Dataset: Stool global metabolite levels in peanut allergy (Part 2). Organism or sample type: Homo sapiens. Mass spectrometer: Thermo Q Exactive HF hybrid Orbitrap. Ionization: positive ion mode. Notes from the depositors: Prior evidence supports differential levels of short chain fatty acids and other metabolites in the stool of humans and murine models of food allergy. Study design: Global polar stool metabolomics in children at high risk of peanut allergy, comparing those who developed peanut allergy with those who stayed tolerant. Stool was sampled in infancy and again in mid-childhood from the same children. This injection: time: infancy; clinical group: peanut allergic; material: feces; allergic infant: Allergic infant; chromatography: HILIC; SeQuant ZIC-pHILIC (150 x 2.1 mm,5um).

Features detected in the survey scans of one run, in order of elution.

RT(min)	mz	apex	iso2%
8.09	183.0747	1.9e5	-
8.09	173.1287	1.7e5	-
8.09	359.2376	1.2e5	-
8.09	191.0919	1.2e5	-
8.09	311.1250	1.1e5	-
8.09	258.0960	1.1e5	-
8.09	131.0536	9.5e4	-
8.09	355.1690	9.3e4	-
8.09	311.1462	8.7e4	-
8.12	295.1383	3.2e5	-
8.12	97.0291	2.5e5	-
8.12	118.0637	2.4e5	-
8.12	276.1091	1.6e5	-
8.12	227.0628	1.5e5	-
8.12	132.1570	1.3e5	-
8.12	311.1429	1.1e5	-
8.15	249.1241	6.0e5	-
8.15	249.1221	5.7e5	-
8.15	326.1213	2.6e5	-
8.15	106.0502	2.5e5	-
8.15	260.1140	2.3e5	-
8.15	230.1033	2.1e5	-
8.15	196.0595	1.7e5	-
8.15	259.0797	1.7e5	-
8.15	195.0856	1.6e5	-
8.15	227.0648	1.5e5	-
8.15	149.0814	1.3e5	-
8.15	91.0395	1.3e5	-
8.15	299.1003	1.1e5	-
8.15	209.0806	1.0e5	-
8.18	268.1050	6.6e5	-
8.18	292.1373	5.9e5	-
8.18	139.0506	5.1e5	-
8.18	102.0556	4.8e5	-
8.18	132.1288	4.4e5	-
8.18	295.1413	3.9e5	-
8.18	154.0726	2.5e5	-
8.18	160.0608	1.9e5	-
8.18	106.0504	1.7e5	-
8.18	118.1092	1.6e5	-
8.18	344.1390	1.5e5	-
8.18	129.1026	1.4e5	-
8.18	336.1778	1.4e5	-
8.18	167.0919	1.4e5	-
8.18	203.1030	1.3e5	-
8.18	338.1360	1.1e5	-
8.18	209.0816	1.0e5	-
8.18	111.0447	1.0e5	-
8.18	182.1030	9.5e4	-
8.18	278.1129	8.8e4	-
8.20	284.1351	2.7e5	-
8.20	230.1010	2.6e5	-
8.20	326.1248	2.2e5	-
8.20	182.0815	2.1e5	-
8.20	260.1114	1.9e5	-
8.20	344.1350	1.6e5	-
8.20	161.0551	1.5e5	-
8.20	336.1742	1.3e5	-
8.20	240.1089	1.3e5	-
8.20	190.0789	1.3e5	-
8.20	299.0968	1.3e5	-
8.20	354.1315	1.3e5	-
8.20	199.0704	1.2e5	-
8.20	150.4961	1.2e5	-
8.20	149.9920	1.1e5	-
8.20	399.1737	9.8e4	-
8.20	135.0442	9.6e4	-
8.20	207.1030	9.0e4	-
8.23	226.0177	4.3e5	-
8.23	109.0638	3.0e5	-
8.23	171.1497	2.0e5	-
8.23	139.0181	1.7e5	-
8.23	314.1217	1.6e5	-
8.23	199.0720	1.5e5	-
8.23	149.6225	1.4e5	-
8.23	164.0671	1.2e5	-
8.23	232.1172	9.4e4	-
8.23	242.1007	9.3e4	-
8.23	242.1033	9.1e4	-
8.26	150.0911	6.6e5	-
8.26	146.0603	2.5e5	-
8.26	144.0328	1.8e5	-
8.26	157.0954	1.8e5	-
8.26	205.1497	1.8e5	-
8.26	202.1082	1.6e5	-
8.26	144.0811	1.4e5	-
8.26	230.1146	1.4e5	-
8.26	86.0606	1.3e5	-
8.26	90.0919	1.2e5	-
8.26	354.1350	1.0e5	-
8.26	201.0863	9.8e4	-
8.26	187.0720	9.0e4	-
8.26	338.3407	8.8e4	-
8.28	303.1560	6.5e5	-
8.28	151.0581	6.4e5	-
8.28	312.1301	5.0e5	-
8.28	174.1130	2.8e5	-
8.28	234.1346	2.0e5	-
8.28	160.0608	1.8e5	-
8.28	218.1125	1.7e5	-
